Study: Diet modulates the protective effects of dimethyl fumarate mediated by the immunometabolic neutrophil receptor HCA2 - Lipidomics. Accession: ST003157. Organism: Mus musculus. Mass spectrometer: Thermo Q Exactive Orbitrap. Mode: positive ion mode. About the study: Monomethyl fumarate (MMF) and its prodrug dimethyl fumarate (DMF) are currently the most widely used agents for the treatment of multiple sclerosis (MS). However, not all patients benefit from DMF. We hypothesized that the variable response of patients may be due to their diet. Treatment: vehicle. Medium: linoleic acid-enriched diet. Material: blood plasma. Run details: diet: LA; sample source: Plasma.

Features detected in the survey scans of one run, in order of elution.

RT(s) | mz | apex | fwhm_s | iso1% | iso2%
371 | 820.888 | 5.2e5 | 16 | 81 | -
371 | 723.233 | 5.1e5 | 54 | - | -
371 | 805.878 | 4.9e5 | 16 | 113 | -
371 | 981.978 | 3.1e5 | 32 | - | -
373 | 724.488 | 6.9e6 | 16 | 45 | -
373 | 949.630 | 9.6e5 | 37 | 87 | -
373 | 791.203 | 5.8e5 | 16 | 98 | -
373 | 1022.333 | 5.3e5 | 62 | - | -
373 | 937.953 | 4.1e5 | 31 | - | -
373 | 734.742 | 3.9e5 | 35 | - | -
373 | 723.485 | 3.7e5 | 40 | - | -
376 | 661.527 | 5.2e6 | 13 | 41 | 9
376 | 957.966 | 3.5e6 | 62 | 155 | -
376 | 774.563 | 2.4e6 | 21 | 45 | -
376 | 683.509 | 2.0e6 | 10 | 38 | -
376 | 495.440 | 1.0e6 | 10 | - | -
376 | 693.553 | 9.3e5 | 13 | - | -
376 | 975.324 | 6.0e5 | 24 | - | -
376 | 606.475 | 4.7e5 | 10 | - | -
376 | 777.452 | 4.6e5 | 10 | - | -
376 | 950.972 | 3.6e5 | 24 | - | -
376 | 874.586 | 3.6e5 | 15 | - | -
376 | 920.949 | 3.4e5 | 28 | - | -
378 | 934.619 | 6.6e5 | 68 | 59 | -
378 | 734.491 | 6.2e5 | 52 | - | -
378 | 938.286 | 3.3e5 | 31 | 62 | -
378 | 699.543 | 3.1e5 | 24 | - | -
381 | 776.863 | 8.0e5 | 21 | - | -
381 | 777.198 | 5.3e5 | 18 | - | -
381 | 950.636 | 4.7e5 | 27 | 47 | -
381 | 803.468 | 4.0e5 | 15 | 50 | -
384 | 928.615 | 3.4e6 | 48 | 140 | -
384 | 959.306 | 2.3e6 | 32 | 106 | -
384 | 1138.755 | 1.6e6 | 10 | 72 | 30
384 | 664.491 | 1.4e6 | 15 | - | -
384 | 706.546 | 1.2e6 | 10 | 41 | -
384 | 526.482 | 9.3e5 | 10 | - | -
384 | 1143.710 | 8.3e5 | 10 | 72 | -
384 | 761.854 | 7.2e5 | 18 | 113 | -
384 | 686.182 | 6.4e5 | 10 | - | -
384 | 949.295 | 6.3e5 | 37 | - | -
384 | 544.493 | 5.4e5 | 10 | - | -
384 | 597.412 | 3.8e5 | 10 | - | -
384 | 825.450 | 3.3e5 | 13 | - | -
384 | 798.513 | 3.2e5 | 15 | - | -
384 | 936.298 | 3.2e5 | 18 | - | -
384 | 963.632 | 3.1e5 | 29 | - | -
386 | 691.538 | 3.8e6 | 13 | 40 | -
386 | 943.291 | 3.5e6 | 48 | 144 | -
386 | 913.940 | 3.1e6 | 50 | 132 | -
386 | 802.595 | 2.5e6 | 15 | 51 | 20
386 | 899.265 | 2.1e6 | 64 | 159 | -
386 | 713.520 | 1.0e6 | 13 | - | -
386 | 521.456 | 1.0e6 | 15 | 34 | -
386 | 747.178 | 6.7e5 | 21 | 150 | -
386 | 1358.779 | 5.9e5 | 10 | - | -
386 | 890.929 | 5.2e5 | 42 | 36 | -
386 | 919.945 | 5.1e5 | 40 | 143 | -
386 | 579.459 | 4.7e5 | 28 | 32 | -
386 | 905.269 | 4.3e5 | 45 | 188 | -
386 | 720.517 | 4.2e5 | 31 | 57 | -
386 | 893.926 | 4.0e5 | 38 | 72 | -
386 | 891.263 | 3.9e5 | 43 | - | -
386 | 875.919 | 3.7e5 | 29 | 115 | -
386 | 878.916 | 3.5e5 | 41 | 107 | -
386 | 921.286 | 3.3e5 | 25 | 103 | -
386 | 601.441 | 3.3e5 | 23 | - | -
386 | 712.480 | 3.2e5 | 40 | - | -
386 | 712.227 | 3.1e5 | 28 | - | -
389 | 752.522 | 3.9e6 | 15 | 47 | -
389 | 884.589 | 1.9e6 | 64 | 128 | -
389 | 571.472 | 9.6e5 | 10 | - | -
389 | 774.506 | 6.2e5 | 15 | 52 | -
389 | 687.543 | 4.0e5 | 21 | 42 | -
389 | 894.261 | 3.2e5 | 31 | 54 | -
391 | 722.533 | 3.3e6 | 26 | - | -
391 | 690.507 | 8.7e5 | 16 | 43 | -
391 | 576.465 | 8.1e5 | 10 | - | -
391 | 744.515 | 7.0e5 | 31 | - | -
391 | 732.503 | 6.7e5 | 26 | 125 | -
391 | 923.278 | 3.6e5 | 40 | 93 | -
394 | 592.470 | 1.1e6 | 16 | 37 | -
394 | 525.391 | 8.1e5 | 11 | - | -
394 | 908.601 | 4.0e5 | 47 | - | -
394 | 1089.739 | 3.6e5 | 13 | 115 | -
394 | 636.496 | 3.5e5 | 18 | - | -
396 | 935.752 | 1.3e7 | 11 | 61 | 19
396 | 439.378 | 2.7e6 | 11 | 32 | -
396 | 594.449 | 2.5e6 | 13 | 36 | 9
396 | 495.344 | 1.2e6 | 13 | - | -
396 | 885.930 | 8.9e5 | 30 | 91 | -
396 | 547.358 | 8.4e5 | 11 | - | -
396 | 547.472 | 8.2e5 | 13 | 38 | -
396 | 829.557 | 7.1e5 | 18 | - | -
396 | 829.485 | 3.8e5 | 11 | - | -
396 | 865.252 | 3.7e5 | 21 | 111 | -
396 | 1067.727 | 3.7e5 | 18 | 144 | -
396 | 824.527 | 3.2e5 | 11 | - | -
399 | 717.554 | 3.5e6 | 13 | 45 | -
399 | 712.533 | 1.5e6 | 11 | 49 | -
399 | 900.943 | 1.1e6 | 28 | 84 | -
399 | 739.536 | 9.5e5 | 13 | - | -
399 | 818.590 | 8.8e5 | 13 | 60 | -
399 | 717.828 | 5.9e5 | 21 | 125 | -
399 | 690.551 | 5.7e5 | 11 | - | -
399 | 616.431 | 4.6e5 | 15 | 33 | -
399 | 864.575 | 3.5e5 | 41 | - | -
399 | 567.438 | 3.2e5 | 13 | - | -
402 | 566.454 | 1.6e6 | 15 | 35 | -
402 | 869.914 | 1.3e6 | 58 | 128 | -
402 | 855.908 | 9.2e5 | 42 | 35 | -
402 | 855.238 | 8.2e5 | 63 | 61 | 28
402 | 447.344 | 8.1e5 | 23 | 30 | -
402 | 840.562 | 6.8e5 | 84 | 130 | -
402 | 835.904 | 6.7e5 | 23 | 165 | -
402 | 620.492 | 6.3e5 | 11 | 38 | -
402 | 1045.714 | 6.1e5 | 18 | 132 | -
402 | 703.153 | 5.8e5 | 20 | 99 | -
402 | 850.579 | 4.6e5 | 15 | 156 | -
405 | 878.570 | 2.8e6 | 15 | 58 | 18
405 | 469.329 | 1.1e6 | 10 | 28 | -
405 | 740.524 | 1.0e6 | 18 | 48 | -
405 | 1261.763 | 7.9e5 | 12 | 76 | -
405 | 844.606 | 5.0e5 | 10 | 46 | -
405 | 1283.746 | 4.6e5 | 12 | - | -
405 | 688.477 | 4.2e5 | 15 | 130 | -
405 | 825.887 | 3.5e5 | 61 | 128 | -
407 | 821.228 | 1.0e6 | 18 | 153 | -
407 | 505.386 | 9.8e5 | 10 | - | -
407 | 693.528 | 5.4e5 | 10 | - | -
407 | 900.553 | 3.6e5 | 10 | 65 | -
409 | 1023.700 | 8.2e5 | 18 | 110 | -
409 | 832.512 | 4.2e5 | 12 | - | -
411 | 728.523 | 9.3e6 | 42 | 43 | 12
411 | 750.504 | 2.1e6 | 24 | 35 | -
411 | 806.887 | 1.8e6 | 21 | 77 | -
411 | 1001.687 | 1.1e6 | 18 | 114 | -
411 | 755.486 | 6.6e5 | 11 | - | -
411 | 716.522 | 5.7e5 | 21 | 46 | -
411 | 969.475 | 5.3e5 | 10 | - | -
411 | 817.643 | 4.5e5 | 10 | - | -
411 | 818.492 | 3.2e5 | 18 | - | -
414 | 800.519 | 1.0e7 | 13 | 48 | -
414 | 1372.062 | 4.7e6 | 11 | 87 | -
414 | 765.513 | 4.2e6 | 11 | 42 | 11
414 | 638.452 | 2.4e6 | 11 | 33 | -
414 | 713.499 | 2.1e6 | 11 | 41 | -
414 | 657.532 | 1.3e6 | 13 | 38 | -
414 | 1476.059 | 1.3e6 | 8 | - | -
414 | 512.467 | 1.2e6 | 13 | 36 | -
414 | 868.507 | 1.2e6 | 11 | 60 | -
414 | 833.500 | 9.6e5 | 11 | - | -
414 | 901.488 | 8.5e5 | 10 | - | -
414 | 846.562 | 4.6e5 | 44 | 54 | -
414 | 1064.509 | 4.4e5 | 10 | - | -
414 | 673.802 | 3.8e5 | 15 | - | -
414 | 783.204 | 3.6e5 | 21 | 83 | -
414 | 844.545 | 3.3e5 | 27 | - | -
417 | 804.609 | 5.7e6 | 14 | 48 | 11
417 | 772.549 | 5.4e6 | 19 | 46 | -
417 | 1375.023 | 4.3e6 | 8 | 81 | -
417 | 1353.041 | 2.6e6 | 8 | 75 | -
417 | 826.592 | 2.3e6 | 20 | 50 | -
417 | 791.877 | 2.1e6 | 13 | 110 | -
417 | 794.530 | 1.7e6 | 17 | 46 | -
417 | 822.563 | 1.7e6 | 36 | 53 | -
417 | 979.673 | 1.2e6 | 19 | 114 | -
417 | 549.412 | 1.0e6 | 20 | 28 | -
417 | 768.865 | 5.9e5 | 13 | - | -
417 | 782.498 | 5.4e5 | 20 | - | -
417 | 786.535 | 4.5e5 | 11 | - | -
417 | 1536.879 | 4.4e5 | 12 | - | -
420 | 768.475 | 7.1e6 | 17 | 43 | 11
420 | 748.548 | 4.6e6 | 17 | 39 | 16
420 | 783.592 | 3.5e6 | 12 | - | -
420 | 608.464 | 3.3e6 | 15 | 34 | -
420 | 716.461 | 3.2e6 | 17 | 47 | 16
420 | 641.415 | 2.2e6 | 15 | 34 | -
420 | 777.201 | 2.1e6 | 17 | 138 | -
420 | 788.547 | 2.0e6 | 12 | - | -
420 | 1488.024 | 1.5e6 | 12 | 61 | -
420 | 957.660 | 1.3e6 | 20 | 71 | -
420 | 480.277 | 1.3e6 | 12 | - | -
420 | 770.531 | 1.2e6 | 25 | 57 | -
420 | 785.466 | 8.9e5 | 20 | 39 | -
420 | 836.463 | 8.0e5 | 17 | - | -
420 | 1445.974 | 7.5e5 | 12 | 72 | -
420 | 754.188 | 6.8e5 | 8 | - | -
420 | 785.593 | 6.7e5 | 20 | - | -
420 | 758.446 | 6.2e5 | 17 | - | -
420 | 737.556 | 6.1e5 | 15 | - | -
420 | 904.450 | 5.6e5 | 20 | - | -
420 | 926.489 | 5.5e5 | 15 | - | -
420 | 1156.785 | 3.9e5 | 23 | 156 | -
422 | 1394.775 | 8.2e6 | 15 | 65 | 36
422 | 1389.821 | 8.0e6 | 15 | 75 | 37
422 | 1377.987 | 7.6e6 | 12 | 78 | 35
422 | 1356.004 | 6.4e6 | 15 | 84 | 39
422 | 1210.812 | 1.7e6 | 15 | 81 | -
422 | 1134.772 | 5.8e5 | 23 | 146 | -
